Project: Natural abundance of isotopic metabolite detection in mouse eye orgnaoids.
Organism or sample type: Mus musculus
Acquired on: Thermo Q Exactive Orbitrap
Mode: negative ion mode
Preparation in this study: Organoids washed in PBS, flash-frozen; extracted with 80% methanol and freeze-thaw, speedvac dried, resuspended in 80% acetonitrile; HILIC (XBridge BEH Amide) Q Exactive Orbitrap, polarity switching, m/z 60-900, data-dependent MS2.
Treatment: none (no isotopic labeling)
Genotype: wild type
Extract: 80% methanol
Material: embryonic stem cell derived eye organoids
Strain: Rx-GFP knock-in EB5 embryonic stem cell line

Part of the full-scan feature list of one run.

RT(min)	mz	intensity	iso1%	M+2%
7.96	199.170	6.1e4	-	-
7.99	128.030	5.6e5	-	-
7.99	89.034	4.4e5	-	-
7.99	127.997	2.9e5	-	-
7.99	128.042	2.2e5	-	-
7.99	148.037	2.0e5	-	-
7.99	210.038	2.0e5	-	-
7.99	92.011	1.7e5	-	-
7.99	166.062	1.2e5	-	-
7.99	157.123	8.8e4	-	-
8.02	229.048	6.2e5	-	-
8.02	164.012	4.4e5	-	-
8.02	187.097	3.2e5	-	-
8.02	173.057	2.5e5	-	-
8.02	125.001	2.2e5	-	-
8.02	349.125	1.9e5	-	-
8.02	201.965	9.7e4	-	-
8.02	305.045	9.5e4	-	-
8.02	159.085	6.8e4	-	-
8.04	308.099	4.8e5	-	-
8.04	314.119	3.1e5	-	-
8.04	187.072	2.5e5	-	-
8.04	128.075	1.9e5	-	-
8.04	301.120	1.8e5	-	-
8.04	206.002	1.6e5	-	-
8.04	147.995	1.0e5	-	-
8.04	149.065	1.0e5	-	-
8.04	192.034	8.4e4	-	-
8.04	118.030	8.2e4	-	-
8.04	116.045	7.0e4	-	-
8.04	112.023	5.9e4	-	-
8.07	148.050	2.5e5	-	-
8.07	90.048	2.1e5	-	-
8.07	76.032	1.4e5	-	-
8.07	141.066	9.3e4	-	-
8.07	302.001	5.7e4	-	-
8.07	148.233	5.4e4	-	-
8.10	149.043	1.6e5	-	-
8.10	326.110	1.5e5	-	-
8.10	319.077	9.8e4	-	-
8.10	132.868	7.1e4	-	-
8.10	87.045	5.0e4	-	-
8.10	332.130	4.7e4	-	-
8.13	287.052	5.3e5	-	-
8.13	230.047	5.2e5	-	-
8.13	92.059	1.5e5	-	-
8.13	281.164	8.0e4	-	-
8.13	207.999	5.7e4	-	-
8.13	145.087	4.6e4	-	-
8.13	116.026	3.9e4	-	-
8.15	217.030	5.4e5	-	-
8.15	100.041	3.2e5	-	-
8.15	328.107	3.0e5	-	-
8.15	334.127	1.9e5	-	-
8.15	246.021	1.9e5	-	-
8.15	144.012	1.5e5	-	-
8.15	290.055	1.4e5	-	-
8.15	244.032	7.5e4	-	-
8.15	132.067	5.0e4	-	-
8.15	165.056	4.8e4	-	-
8.15	187.010	4.3e4	-	-
8.18	148.038	2.2e5	-	-
8.18	148.039	1.8e5	-	-
8.18	147.997	8.7e4	-	-
8.18	113.049	8.2e4	-	-
8.18	88.019	4.8e4	-	-
8.18	184.020	4.7e4	-	-
8.21	89.015	3.4e5	-	-
8.23	351.100	1.1e5	-	-
8.23	185.081	6.4e4	-	-
8.26	116.066	4.0e5	-	-
8.26	180.057	2.6e5	-	-
8.26	110.899	9.0e4	-	-
8.26	107.054	6.8e4	-	-
8.26	457.056	5.1e4	-	-
8.29	89.034	3.8e5	-	-
8.29	216.043	1.5e5	-	-
8.29	90.031	1.5e5	-	-
8.29	255.996	6.2e4	-	-
8.29	367.073	6.2e4	-	-
8.29	187.109	6.0e4	-	-
8.29	284.267	5.4e4	-	-
8.29	213.124	4.4e4	-	-
8.32	117.068	4.3e5	-	-
8.32	253.999	2.0e5	-	-
8.32	218.040	8.2e4	-	-
8.34	89.113	7.1e5	-	-
8.34	88.936	4.8e5	-	-
8.34	117.019	4.3e5	-	-
8.34	238.025	3.2e5	-	-
8.34	116.203	3.0e5	-	-
8.34	331.091	1.3e5	-	-
8.34	180.321	1.3e5	-	-
8.34	116.083	1.0e5	-	-
8.34	199.170	9.6e4	-	-
8.34	179.811	8.7e4	-	-
8.34	123.056	7.3e4	-	-
8.34	147.030	7.1e4	-	-
8.34	127.001	6.7e4	-	-
8.37	203.023	4.4e5	-	-
8.37	92.038	1.6e5	-	-
8.37	586.179	1.3e5	-	-
8.37	263.073	1.2e5	-	-
8.37	602.152	9.5e4	-	-
8.37	226.083	8.3e4	-	-
8.37	292.080	8.2e4	-	-
8.37	204.071	5.8e4	-	-
8.37	121.051	5.7e4	-	-
8.40	366.150	4.3e5	-	-
8.40	338.109	2.3e5	-	-
8.40	90.048	2.3e5	-	-
8.40	180.133	1.8e5	-	-
8.40	107.042	6.8e4	-	-
8.40	259.085	6.6e4	-	-
8.40	127.076	6.5e4	-	-
8.40	159.066	5.4e4	-	-
8.42	199.969	7.7e5	-	-
8.42	185.076	4.6e5	-	-
8.42	171.066	2.9e5	-	-
8.42	116.063	2.8e5	-	-
8.42	119.050	1.8e5	-	-
8.42	184.099	5.9e4	-	-
8.42	201.965	5.8e4	-	-
8.42	174.030	5.6e4	-	-
8.42	145.014	5.5e4	-	-
8.42	157.079	4.6e4	-	-
8.45	180.077	2.1e5	-	-
8.45	421.079	1.2e5	-	-
8.45	443.131	8.2e4	-	-
8.45	202.048	8.1e4	-	-
8.45	203.030	5.9e4	-	-
8.45	70.437	4.9e4	-	-
8.48	247.040	5.9e5	-	-
8.48	258.083	5.4e5	-	-
8.48	390.141	4.5e5	24	-
8.48	278.043	4.3e5	-	-
8.48	163.040	4.2e5	-	-
8.48	214.049	3.5e5	-	-
8.48	217.003	3.4e5	-	-
8.48	319.128	3.2e5	-	-
8.48	212.059	2.5e5	-	-
8.48	276.055	2.1e5	-	-
8.48	181.064	2.0e5	-	-
8.48	302.155	1.6e5	-	-
8.48	246.046	1.4e5	-	-
8.48	315.141	1.2e5	-	-
8.48	240.022	9.8e4	-	-
8.48	260.081	9.0e4	-	-
8.48	218.022	8.7e4	-	-
8.48	310.114	8.6e4	-	-
8.48	121.041	7.6e4	-	-
8.48	297.145	5.4e4	-	-
8.48	244.130	4.9e4	-	-
8.50	180.060	5.7e5	-	-
8.50	180.058	5.2e5	-	-
8.50	361.141	4.1e5	-	-
8.50	173.093	3.8e5	-	-
8.50	89.034	2.7e5	-	-
8.50	322.078	2.3e5	-	-
8.50	379.136	1.9e5	-	-
8.50	244.113	1.9e5	-	-
8.50	116.085	1.8e5	-	-
8.50	335.101	1.3e5	-	-
8.50	564.185	1.3e5	-	-
8.50	254.106	1.2e5	-	-
8.50	145.098	1.0e5	-	-
8.50	146.082	1.0e5	-	-
8.50	142.087	7.7e4	-	-
8.50	171.103	7.6e4	-	-
8.50	179.812	7.5e4	-	-
8.50	318.101	6.3e4	-	-
8.50	110.036	5.4e4	-	-
8.53	117.069	5.8e5	-	-
8.56	116.038	7.7e5	-	-
8.56	362.146	6.9e5	16	-
8.56	116.106	5.1e5	-	-
8.56	180.003	1.9e5	-	-
8.56	191.056	9.8e4	-	-
8.56	228.085	7.8e4	-	-
8.56	103.023	6.0e4	-	-
8.56	118.029	6.0e4	-	-
8.59	187.097	2.9e5	-	-
8.59	115.941	2.6e5	-	-
8.59	464.240	2.3e5	24	-
8.59	343.188	1.5e5	-	-
8.59	319.143	1.4e5	-	-
8.59	183.974	7.8e4	-	-
8.59	241.093	7.0e4	-	-
8.61	298.151	3.3e5	-	-
8.61	197.065	2.4e5	-	-
8.61	173.082	1.3e5	-	-
8.61	203.103	1.2e5	-	-
8.61	279.192	9.2e4	-	-
8.61	228.118	5.6e4	-	-
8.64	222.135	5.0e5	12	-
8.64	165.078	2.3e5	-	-
8.64	255.132	1.6e5	-	-
8.64	152.072	8.4e4	-	-
8.64	142.069	6.9e4	-	-
8.64	232.038	6.8e4	-	-
8.64	89.201	5.8e4	-	-
8.64	132.868	5.0e4	-	-
8.67	116.078	3.3e5	-	-
8.67	116.057	2.7e5	-	-
8.67	271.103	1.5e5	-	-
8.67	274.060	9.6e4	-	-
8.67	305.045	9.1e4	-	-
8.67	177.125	6.0e4	-	-
8.67	116.045	5.9e4	-	-
8.67	118.059	5.7e4	-	-
8.69	116.038	7.1e5	-	-
8.69	199.078	1.2e5	-	-
8.69	130.243	1.2e5	-	-
8.69	113.049	9.5e4	-	-
8.69	420.151	7.5e4	-	-
8.69	132.066	7.0e4	-	-
8.69	203.150	6.2e4	-	-
8.72	116.203	4.5e5	-	-
8.72	182.075	2.7e5	-	-
8.72	315.093	2.7e5	-	-
8.72	116.086	2.0e5	-	-
8.72	116.058	1.9e5	-	-
8.72	345.104	1.7e5	-	-
8.72	125.024	1.7e5	-	-
8.72	114.184	1.4e5	-	-
8.72	369.122	1.2e5	-	-
8.72	317.109	1.1e5	-	-
8.72	375.115	1.0e5	-	-
8.72	378.141	9.2e4	-	-
8.72	406.136	8.4e4	-	-
8.72	113.928	7.8e4	-	-
8.72	272.098	6.7e4	-	-
8.72	116.004	6.2e4	-	-
8.75	89.113	7.6e5	-	-
8.75	88.936	5.7e5	-	-
8.75	89.015	4.0e5	-	-
8.75	89.035	3.5e5	-	-
8.75	114.052	2.7e5	-	-
8.75	92.128	1.1e5	-	-
8.75	234.098	7.2e4	-	-
8.75	116.045	7.1e4	-	-
8.75	88.019	6.7e4	-	-
8.75	237.108	4.6e4	-	-
8.78	182.057	1.3e5	-	-
8.78	122.033	1.1e5	-	-
8.78	253.093	5.9e4	-	-
8.78	176.093	5.2e4	-	-
8.80	89.015	4.4e5	-	-
8.80	90.031	1.2e5	-	-
8.80	154.966	1.1e5	-	-
8.80	114.043	8.7e4	-	-
8.80	110.036	7.8e4	-	-
8.83	103.004	5.4e5	-	-
8.83	183.076	8.1e4	-	-
8.83	130.095	6.8e4	-	-
8.86	148.071	1.0e5	-	-
8.86	159.086	4.9e4	-	-
8.86	203.029	4.7e4	-	-
8.86	191.113	4.5e4	-	-
8.89	74.025	7.7e5	-	-
8.89	113.024	6.7e5	-	-
8.89	269.087	4.9e5	11	-
8.89	114.060	4.0e5	-	-
8.89	114.052	3.1e5	-	-
8.89	114.023	2.0e5	-	-
8.89	376.125	2.0e5	-	-
8.89	122.025	1.9e5	-	-
8.89	219.098	1.5e5	-	-
8.89	181.061	8.8e4	-	-
8.89	157.080	5.9e4	-	-
8.89	114.069	5.6e4	-	-
8.89	199.170	5.6e4	-	-
8.91	143.035	5.6e5	-	-
8.91	89.035	2.5e5	-	-
8.91	212.033	1.9e5	-	-
8.91	158.989	1.2e5	-	-
8.91	136.052	9.9e4	-	-
8.91	223.020	9.8e4	-	-
8.91	159.066	7.5e4	-	-
8.91	196.011	6.3e4	-	-
8.91	241.012	6.3e4	-	-
8.91	212.090	5.6e4	-	-
8.91	337.054	5.6e4	-	-
8.91	130.104	5.1e4	-	-
8.91	145.087	5.0e4	-	-
8.91	192.034	4.7e4	-	-
8.91	258.065	4.3e4	-	-
8.91	210.044	4.2e4	-	-
8.94	89.016	3.3e5	-	-
8.94	232.065	4.8e4	-	-
8.94	338.071	4.7e4	-	-
8.94	86.025	4.2e4	-	-
8.94	119.073	3.8e4	-	-
8.94	102.020	3.7e4	-	-
8.97	294.119	6.0e5	14	-
8.97	211.001	1.3e5	-	-
8.97	285.182	4.8e4	-	-
8.97	427.127	4.6e4	-	-
8.97	233.155	4.6e4	-	-
8.97	106.070	4.5e4	-	-
8.99	131.035	4.6e5	-	-
8.99	149.045	3.9e5	-	-
8.99	277.051	3.3e5	-	-
8.99	114.059	3.2e5	-	-
8.99	256.067	3.0e5	-	-
8.99	114.024	1.8e5	-	-
8.99	85.030	1.7e5	-	-
8.99	114.061	1.5e5	-	-
8.99	240.080	1.3e5	-	-
8.99	114.064	8.1e4	-	-
8.99	99.010	7.6e4	-	-
8.99	162.049	7.4e4	-	-
8.99	242.052	6.5e4	-	-
8.99	238.994	5.8e4	-	-
8.99	136.040	4.4e4	-	-
9.02	115.053	1.7e5	-	-
9.02	300.076	1.6e5	-	-
9.02	189.077	1.0e5	-	-
9.02	221.067	7.9e4	-	-
9.02	198.992	6.6e4	-	-
9.02	123.056	6.1e4	-	-
9.02	143.071	6.1e4	-	-
9.02	72.993	5.7e4	-	-
9.02	293.046	5.5e4	-	-
9.02	310.151	4.9e4	-	-
9.02	114.028	4.0e4	-	-
9.02	296.183	3.6e4	-	-
9.02	201.039	3.4e4	-	-
9.02	278.062	3.4e4	-	-
9.05	114.088	1.7e5	-	-
9.05	367.106	1.2e5	-	-
9.05	114.065	8.0e4	-	-
9.05	155.046	6.9e4	-	-
9.05	157.087	5.1e4	-	-
9.05	190.949	4.9e4	-	-
9.05	152.072	4.9e4	-	-
9.05	215.069	4.5e4	-	-
9.05	251.125	4.4e4	-	-
9.05	321.081	4.3e4	-	-
9.05	173.093	3.6e4	-	-
9.05	171.077	3.6e4	-	-
9.08	130.082	2.6e5	-	-
9.08	117.014	2.4e5	-	-
9.08	297.083	1.6e5	-	-
9.08	118.969	9.4e4	-	-
9.08	108.902	7.3e4	-	-
9.08	115.062	5.3e4	-	-
9.08	148.052	4.2e4	-	-
9.08	156.078	4.1e4	-	-
9.08	213.150	3.9e4	-	-
9.08	193.098	3.6e4	-	-
9.10	99.010	5.9e5	-	-
9.10	83.025	1.3e5	-	-
9.10	269.212	7.4e4	-	-
9.10	125.044	3.7e4	-	-
9.13	265.083	5.1e5	12	-
9.13	88.936	4.8e5	-	-
9.13	165.019	2.2e5	-	-
9.13	89.013	1.1e5	-	-
9.13	130.128	1.0e5	-	-
9.13	175.072	9.7e4	-	-
9.13	116.886	5.6e4	-	-
9.13	177.125	4.6e4	-	-
9.13	290.088	4.1e4	-	-
9.16	117.152	6.2e4	-	-
9.16	166.051	3.6e4	-	-
9.16	234.098	3.4e4	-	-
9.19	89.050	8.6e4	-	-
9.19	132.067	7.1e4	-	-
9.19	209.012	5.8e4	-	-
9.19	245.114	5.4e4	-	-
9.19	259.130	5.2e4	-	-
9.19	142.069	4.7e4	-	-
9.21	191.020	2.2e5	-	-
9.21	130.051	1.8e5	-	-
9.21	147.030	1.5e5	-	-
9.21	176.981	6.1e4	-	-
9.21	136.991	5.7e4	-	-
9.21	171.015	5.5e4	-	-
9.21	110.036	5.1e4	-	-
9.21	88.005	4.9e4	-	-
9.21	127.040	4.5e4	-	-
9.21	220.049	3.9e4	-	-
9.21	208.934	3.8e4	-	-
9.24	117.056	7.7e5	-	-
9.24	89.034	4.4e5	-	-
9.24	223.050	1.1e5	-	-
9.24	92.128	9.4e4	-	-
9.24	92.044	7.4e4	-	-
9.24	176.056	5.9e4	-	-
9.24	174.038	5.2e4	-	-
9.24	280.160	5.1e4	-	-
9.24	156.001	4.9e4	-	-
9.24	121.015	4.7e4	-	-
9.24	137.024	4.2e4	-	-
9.24	130.104	4.1e4	-	-
9.27	221.053	3.3e5	-	-
9.27	135.971	1.3e5	-	-
9.27	205.083	9.9e4	-	-
9.27	203.056	9.1e4	-	-
